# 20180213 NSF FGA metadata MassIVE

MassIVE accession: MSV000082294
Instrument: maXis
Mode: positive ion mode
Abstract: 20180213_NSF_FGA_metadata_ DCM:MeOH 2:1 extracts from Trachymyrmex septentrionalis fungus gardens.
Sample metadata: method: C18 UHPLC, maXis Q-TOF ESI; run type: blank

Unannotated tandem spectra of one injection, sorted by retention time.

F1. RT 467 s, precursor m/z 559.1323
m/z 559.1346 intensiteit 100.0
m/z 225.0575 intensiteit 15.1
m/z 301.0607 intensiteit 13.9
m/z 226.0448 intensiteit 12.5
m/z 223.0674 intensiteit 11.3
m/z 207.0328 intensiteit 11.0
m/z 300.0737 intensiteit 10.6
m/z 285.0168 intensiteit 9.2
m/z 356.0722 intensiteit 9.2
m/z 357.0681 intensiteit 8.1
m/z 358.0692 intensiteit 8.0
m/z 224.0756 intensiteit 7.1
m/z 286.0088 intensiteit 7.0
m/z 287.0104 intensiteit 6.7

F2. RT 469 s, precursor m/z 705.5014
m/z 537.4790 intensiteit 100.0
m/z 705.4958 intensiteit 92.1
m/z 579.3553 intensiteit 73.2
m/z 327.0781 intensiteit 51.0
m/z 580.3647 intensiteit 51.0
m/z 453.2205 intensiteit 44.4
m/z 313.2690 intensiteit 22.6
m/z 565.5200 intensiteit 20.3
m/z 421.1541 intensiteit 19.7
m/z 401.2181 intensiteit 18.8
m/z 454.2121 intensiteit 18.8
m/z 109.1006 intensiteit 17.2
m/z 282.2190 intensiteit 16.5
m/z 306.1539 intensiteit 16.3

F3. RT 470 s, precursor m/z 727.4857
m/z 195.0020 intensiteit 100.0
m/z 727.4781 intensiteit 79.7
m/z 537.4727 intensiteit 39.1
m/z 538.4854 intensiteit 33.2
m/z 537.4977 intensiteit 31.1
m/z 552.5114 intensiteit 27.7
m/z 551.5068 intensiteit 27.1
m/z 151.1427 intensiteit 14.6
m/z 155.0000 intensiteit 13.3
m/z 275.2088 intensiteit 13.1
m/z 553.4995 intensiteit 13.0
m/z 724.5895 intensiteit 12.4
m/z 109.0979 intensiteit 12.1
m/z 277.2102 intensiteit 12.1

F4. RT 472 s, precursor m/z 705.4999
m/z 453.2176 intensiteit 100.0
m/z 579.3624 intensiteit 90.2
m/z 537.4780 intensiteit 81.8
m/z 580.3575 intensiteit 66.4
m/z 327.0723 intensiteit 60.9
m/z 705.5076 intensiteit 54.5
m/z 537.5094 intensiteit 46.9
m/z 454.2302 intensiteit 41.8
m/z 565.5201 intensiteit 30.7
m/z 155.0103 intensiteit 28.1
m/z 382.9725 intensiteit 21.7
m/z 566.5153 intensiteit 20.3
m/z 123.1175 intensiteit 19.9
m/z 113.1036 intensiteit 19.3

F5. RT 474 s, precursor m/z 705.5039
m/z 579.3594 intensiteit 100.0
m/z 537.4871 intensiteit 62.8
m/z 327.0790 intensiteit 45.6
m/z 453.2186 intensiteit 32.3
m/z 109.1042 intensiteit 27.0
m/z 566.5173 intensiteit 25.0
m/z 239.2360 intensiteit 20.3
m/z 579.2949 intensiteit 20.0
m/z 616.0948 intensiteit 19.3
m/z 454.2154 intensiteit 18.4
m/z 135.1182 intensiteit 17.2
m/z 215.1793 intensiteit 15.8
m/z 536.4759 intensiteit 15.5
m/z 313.2699 intensiteit 15.3

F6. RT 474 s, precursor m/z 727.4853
m/z 727.4758 intensiteit 100.0
m/z 195.0020 intensiteit 82.5
m/z 537.4904 intensiteit 45.1
m/z 552.4892 intensiteit 18.7
m/z 337.2037 intensiteit 12.3
m/z 329.2384 intensiteit 11.8
m/z 415.2274 intensiteit 11.5
m/z 314.2816 intensiteit 11.3
m/z 183.1203 intensiteit 11.2
m/z 551.5190 intensiteit 10.9
m/z 313.2699 intensiteit 10.7
m/z 716.8972 intensiteit 10.5
m/z 270.9918 intensiteit 10.2
m/z 538.4793 intensiteit 10.1

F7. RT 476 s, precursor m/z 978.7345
m/z 132.0658 intensiteit 100.0
m/z 133.0709 intensiteit 77.6
m/z 198.9660 intensiteit 16.2
m/z 384.3161 intensiteit 15.1
m/z 324.2580 intensiteit 14.9
m/z 360.8779 intensiteit 14.8
m/z 753.0324 intensiteit 13.7
m/z 892.0988 intensiteit 13.0
m/z 332.8932 intensiteit 12.4
m/z 195.0113 intensiteit 12.1
m/z 264.1732 intensiteit 12.1
m/z 459.9098 intensiteit 12.1
m/z 599.4930 intensiteit 11.9
m/z 500.7144 intensiteit 11.8

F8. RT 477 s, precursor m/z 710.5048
m/z 537.4883 intensiteit 100.0
m/z 538.4946 intensiteit 45.2
m/z 109.1006 intensiteit 39.2
m/z 239.2426 intensiteit 21.5
m/z 539.4905 intensiteit 13.6
m/z 97.1180 intensiteit 12.7
m/z 137.1306 intensiteit 11.3
m/z 454.2264 intensiteit 10.2
m/z 313.2827 intensiteit 9.2
m/z 151.1680 intensiteit 8.8
m/z 481.4358 intensiteit 8.8
m/z 566.5146 intensiteit 8.1
m/z 154.0996 intensiteit 7.7
m/z 707.5712 intensiteit 7.5

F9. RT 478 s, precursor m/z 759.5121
m/z 195.0000 intensiteit 100.0
m/z 184.0727 intensiteit 59.1
m/z 111.1189 intensiteit 20.7
m/z 176.9939 intensiteit 10.9
m/z 566.5141 intensiteit 10.5
m/z 236.2065 intensiteit 10.0
m/z 565.5011 intensiteit 10.0
m/z 325.2775 intensiteit 9.8
m/z 475.2946 intensiteit 9.7
m/z 591.5454 intensiteit 9.4
m/z 323.3123 intensiteit 9.3
m/z 287.1937 intensiteit 9.0
m/z 178.9657 intensiteit 8.9
m/z 215.1362 intensiteit 8.9

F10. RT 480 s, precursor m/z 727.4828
m/z 727.4854 intensiteit 100.0
m/z 195.0023 intensiteit 68.4
m/z 537.4915 intensiteit 51.8
m/z 551.5047 intensiteit 20.1
m/z 552.5041 intensiteit 18.1
m/z 538.4975 intensiteit 12.7
m/z 165.1654 intensiteit 12.2
m/z 239.2315 intensiteit 10.6
m/z 341.3070 intensiteit 9.7
m/z 343.2375 intensiteit 9.7
m/z 633.0361 intensiteit 8.9
m/z 345.2028 intensiteit 8.6
m/z 244.2417 intensiteit 8.5
m/z 548.3575 intensiteit 8.4

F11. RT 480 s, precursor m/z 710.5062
m/z 537.4857 intensiteit 100.0
m/z 538.4935 intensiteit 32.2
m/z 239.2382 intensiteit 22.4
m/z 539.4999 intensiteit 16.1
m/z 211.2087 intensiteit 14.1
m/z 157.1018 intensiteit 9.8
m/z 419.0001 intensiteit 9.6
m/z 313.2714 intensiteit 9.1
m/z 525.8056 intensiteit 9.1
m/z 267.1983 intensiteit 7.9
m/z 181.0131 intensiteit 7.8
m/z 524.4857 intensiteit 7.1
m/z 300.2521 intensiteit 6.9
m/z 351.1922 intensiteit 6.9

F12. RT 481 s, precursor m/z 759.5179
m/z 195.0022 intensiteit 100.0
m/z 184.0740 intensiteit 62.6
m/z 566.5266 intensiteit 33.1
m/z 95.0891 intensiteit 25.7
m/z 617.3448 intensiteit 19.2
m/z 536.4771 intensiteit 18.3
m/z 757.4506 intensiteit 17.9
m/z 135.0049 intensiteit 17.7
m/z 165.0591 intensiteit 17.7
m/z 725.7302 intensiteit 17.4
m/z 346.7841 intensiteit 15.3
m/z 370.2369 intensiteit 15.0
m/z 617.5724 intensiteit 14.2
m/z 480.1932 intensiteit 13.9

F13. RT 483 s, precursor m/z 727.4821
m/z 727.4852 intensiteit 100.0
m/z 195.0019 intensiteit 51.1
m/z 552.5281 intensiteit 17.9
m/z 538.4962 intensiteit 17.0
m/z 551.5335 intensiteit 14.5
m/z 537.5188 intensiteit 13.3
m/z 121.0993 intensiteit 11.2
m/z 231.0726 intensiteit 9.6
m/z 220.1748 intensiteit 9.3
m/z 725.5789 intensiteit 8.6
m/z 402.7415 intensiteit 8.2
m/z 336.2876 intensiteit 8.1
m/z 466.4048 intensiteit 8.0
m/z 724.6088 intensiteit 7.9

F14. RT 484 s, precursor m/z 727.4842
m/z 727.4855 intensiteit 100.0
m/z 195.0027 intensiteit 77.0
m/z 537.4821 intensiteit 44.3
m/z 538.4943 intensiteit 25.6
m/z 552.5027 intensiteit 15.9
m/z 431.2780 intensiteit 13.3
m/z 138.1360 intensiteit 12.3
m/z 448.2263 intensiteit 12.1
m/z 282.2805 intensiteit 11.8
m/z 724.5685 intensiteit 11.5
m/z 191.9996 intensiteit 10.2
m/z 551.4991 intensiteit 10.1
m/z 321.1247 intensiteit 9.9
m/z 137.1307 intensiteit 9.8

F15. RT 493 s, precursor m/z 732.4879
m/z 195.0044 intensiteit 100.0
m/z 732.4922 intensiteit 12.4
m/z 537.4955 intensiteit 11.0
m/z 730.4743 intensiteit 8.3
m/z 593.5582 intensiteit 6.1
m/z 538.4957 intensiteit 6.0
m/z 729.4897 intensiteit 5.6
m/z 184.0743 intensiteit 5.4
m/z 559.4694 intensiteit 4.9
m/z 448.2421 intensiteit 4.7
m/z 150.1038 intensiteit 4.5
m/z 209.1209 intensiteit 4.3
m/z 370.2926 intensiteit 4.3
m/z 449.3735 intensiteit 4.1

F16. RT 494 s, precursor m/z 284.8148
m/z 230.8686 intensiteit 100.0
m/z 130.1173 intensiteit 91.1
m/z 234.8913 intensiteit 70.2
m/z 243.1835 intensiteit 65.3
m/z 202.1231 intensiteit 61.3
m/z 242.1259 intensiteit 61.3
m/z 117.0667 intensiteit 60.5
m/z 133.1018 intensiteit 59.7
m/z 282.2823 intensiteit 56.5
m/z 144.0782 intensiteit 55.6
m/z 123.0450 intensiteit 51.6
m/z 107.0839 intensiteit 50.0
m/z 282.2133 intensiteit 42.0
m/z 283.2009 intensiteit 40.3

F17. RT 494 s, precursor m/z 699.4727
m/z 699.4749 intensiteit 100.0
m/z 169.1519 intensiteit 28.9
m/z 123.1096 intensiteit 25.7
m/z 300.1429 intensiteit 19.6
m/z 603.5294 intensiteit 18.8
m/z 524.4696 intensiteit 18.3
m/z 519.3632 intensiteit 17.6
m/z 538.5006 intensiteit 17.4
m/z 605.5510 intensiteit 17.1
m/z 142.0762 intensiteit 16.4
m/z 194.1848 intensiteit 15.9
m/z 392.3918 intensiteit 15.4
m/z 368.2827 intensiteit 15.2
m/z 306.1021 intensiteit 14.9

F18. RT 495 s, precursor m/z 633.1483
m/z 633.1517 intensiteit 100.0
m/z 357.0678 intensiteit 20.2
m/z 301.0679 intensiteit 10.7
m/z 267.0038 intensiteit 9.3
m/z 287.0081 intensiteit 9.2
m/z 283.0486 intensiteit 8.7
m/z 299.0617 intensiteit 8.5
m/z 630.6098 intensiteit 6.8
m/z 431.0925 intensiteit 6.7
m/z 286.0037 intensiteit 5.5
m/z 225.0643 intensiteit 5.2
m/z 223.0634 intensiteit 5.1
m/z 371.1051 intensiteit 5.1
m/z 240.1406 intensiteit 4.5

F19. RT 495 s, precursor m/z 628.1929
m/z 355.0695 intensiteit 100.0
m/z 223.0648 intensiteit 56.1
m/z 356.0675 intensiteit 38.3
m/z 299.0634 intensiteit 34.4
m/z 281.0519 intensiteit 30.1
m/z 285.0078 intensiteit 29.0
m/z 266.9996 intensiteit 26.9
m/z 341.0223 intensiteit 23.9
m/z 300.0600 intensiteit 19.6
m/z 225.0465 intensiteit 19.2
m/z 359.0331 intensiteit 13.4
m/z 149.0466 intensiteit 12.9
m/z 226.0377 intensiteit 10.3
m/z 208.0386 intensiteit 9.8

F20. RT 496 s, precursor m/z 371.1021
m/z 267.0010 intensiteit 100.0
m/z 285.0102 intensiteit 83.3
m/z 299.0656 intensiteit 35.6
m/z 268.0016 intensiteit 26.9
m/z 281.0479 intensiteit 16.7
m/z 300.0696 intensiteit 15.0
m/z 268.9813 intensiteit 14.3
m/z 269.9987 intensiteit 13.4
m/z 287.0105 intensiteit 13.1
m/z 356.0729 intensiteit 12.8
m/z 250.9769 intensiteit 12.7
m/z 138.0037 intensiteit 12.5
m/z 269.9579 intensiteit 11.9
m/z 286.0055 intensiteit 10.5

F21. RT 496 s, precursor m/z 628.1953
m/z 355.0682 intensiteit 100.0
m/z 223.0644 intensiteit 41.0
m/z 299.0634 intensiteit 29.9
m/z 281.0503 intensiteit 25.3
m/z 285.0121 intensiteit 23.0
m/z 356.0666 intensiteit 19.9
m/z 267.0014 intensiteit 19.3
m/z 225.0457 intensiteit 16.9
m/z 357.0725 intensiteit 14.7
m/z 371.0947 intensiteit 14.6
m/z 359.0279 intensiteit 13.1
m/z 341.0156 intensiteit 9.9
m/z 286.0104 intensiteit 9.2
m/z 300.0627 intensiteit 9.2

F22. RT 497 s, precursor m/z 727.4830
m/z 727.4772 intensiteit 100.0
m/z 195.0023 intensiteit 32.1
m/z 537.4872 intensiteit 20.6
m/z 552.5054 intensiteit 13.1
m/z 137.1359 intensiteit 7.2
m/z 553.5027 intensiteit 6.0
m/z 299.2620 intensiteit 5.1
m/z 538.5035 intensiteit 5.1
m/z 116.0416 intensiteit 4.5
m/z 210.1530 intensiteit 4.3
m/z 313.3094 intensiteit 3.9
m/z 315.2035 intensiteit 3.9
m/z 554.4893 intensiteit 3.9
m/z 141.1708 intensiteit 3.6

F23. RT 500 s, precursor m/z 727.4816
m/z 727.4789 intensiteit 100.0
m/z 537.4893 intensiteit 24.2
m/z 538.4875 intensiteit 22.2
m/z 194.9987 intensiteit 13.7
m/z 552.5074 intensiteit 9.5
m/z 724.5391 intensiteit 8.9
m/z 313.2861 intensiteit 8.7
m/z 339.2938 intensiteit 7.7
m/z 163.1142 intensiteit 6.9
m/z 401.2477 intensiteit 6.8
m/z 559.5834 intensiteit 6.3
m/z 312.8420 intensiteit 6.2
m/z 589.5240 intensiteit 6.2
m/z 184.0756 intensiteit 6.0

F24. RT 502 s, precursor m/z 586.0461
m/z 558.0135 intensiteit 100.0
m/z 559.0251 intensiteit 35.6
m/z 584.5240 intensiteit 28.1
m/z 237.2312 intensiteit 17.9
m/z 106.0765 intensiteit 15.2
m/z 270.0094 intensiteit 15.1
m/z 473.9558 intensiteit 14.9
m/z 218.1965 intensiteit 14.7
m/z 270.2800 intensiteit 14.4
m/z 514.4682 intensiteit 14.4
m/z 509.3946 intensiteit 14.2
m/z 456.0001 intensiteit 13.9
m/z 184.9168 intensiteit 13.2
m/z 227.9329 intensiteit 13.2

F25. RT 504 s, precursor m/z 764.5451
m/z 705.4982 intensiteit 100.0
m/z 579.3597 intensiteit 44.7
m/z 706.5037 intensiteit 41.6
m/z 580.3618 intensiteit 27.3
m/z 453.2270 intensiteit 24.9
m/z 727.4952 intensiteit 21.2
m/z 195.0047 intensiteit 19.8
m/z 707.5153 intensiteit 15.9
m/z 198.9775 intensiteit 14.1
m/z 185.0794 intensiteit 13.9
m/z 255.2499 intensiteit 13.0
m/z 554.0114 intensiteit 13.0
m/z 285.8188 intensiteit 12.9
m/z 315.1844 intensiteit 12.9

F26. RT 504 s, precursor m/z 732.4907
m/z 195.0037 intensiteit 100.0
m/z 537.4841 intensiteit 25.8
m/z 729.4911 intensiteit 14.1
m/z 729.0101 intensiteit 13.6
m/z 728.4818 intensiteit 11.7
m/z 563.4924 intensiteit 7.5
m/z 338.2689 intensiteit 6.8
m/z 538.4957 intensiteit 6.5
m/z 101.0717 intensiteit 5.0
m/z 303.2061 intensiteit 4.8
m/z 365.3502 intensiteit 4.7
m/z 239.2353 intensiteit 4.5
m/z 184.0780 intensiteit 4.4
m/z 449.2386 intensiteit 4.3

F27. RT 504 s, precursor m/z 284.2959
m/z 284.2979 intensiteit 100.0
m/z 282.2776 intensiteit 19.8
m/z 223.1406 intensiteit 16.3
m/z 113.9654 intensiteit 12.1
m/z 241.1481 intensiteit 11.5
m/z 282.2451 intensiteit 8.1
m/z 249.8831 intensiteit 7.1
m/z 217.8848 intensiteit 4.2

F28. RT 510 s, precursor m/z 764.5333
m/z 579.3593 intensiteit 100.0
m/z 705.5010 intensiteit 93.1
m/z 727.4868 intensiteit 38.2
m/z 706.5125 intensiteit 38.1
m/z 453.2145 intensiteit 37.6
m/z 580.3682 intensiteit 24.0
m/z 454.2158 intensiteit 23.7
m/z 707.4940 intensiteit 22.8
m/z 184.0752 intensiteit 15.7
m/z 195.0022 intensiteit 15.3
m/z 327.0797 intensiteit 14.8
m/z 523.4636 intensiteit 14.1
m/z 362.3387 intensiteit 13.4
m/z 701.5065 intensiteit 13.4

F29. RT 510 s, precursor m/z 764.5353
m/z 705.4984 intensiteit 100.0
m/z 579.3618 intensiteit 77.9
m/z 706.5013 intensiteit 53.3
m/z 727.4817 intensiteit 30.7
m/z 580.3512 intensiteit 24.4
m/z 707.5042 intensiteit 18.6
m/z 453.2140 intensiteit 13.6
m/z 707.4666 intensiteit 12.5
m/z 705.3983 intensiteit 10.2
m/z 728.4866 intensiteit 9.1
m/z 454.2162 intensiteit 8.8
m/z 327.0815 intensiteit 8.6
m/z 139.1460 intensiteit 7.4
m/z 720.5091 intensiteit 7.4

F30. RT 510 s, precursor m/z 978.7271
m/z 132.0644 intensiteit 100.0
m/z 133.0668 intensiteit 20.5
m/z 96.0446 intensiteit 12.1
m/z 428.7916 intensiteit 6.4
m/z 105.0673 intensiteit 6.3
m/z 272.1818 intensiteit 5.8
m/z 591.0908 intensiteit 5.7
m/z 413.8620 intensiteit 5.5
m/z 691.4274 intensiteit 5.5
m/z 321.0914 intensiteit 5.3
m/z 465.2711 intensiteit 5.3
m/z 203.1777 intensiteit 5.2
m/z 422.2772 intensiteit 5.1
m/z 821.5983 intensiteit 5.1
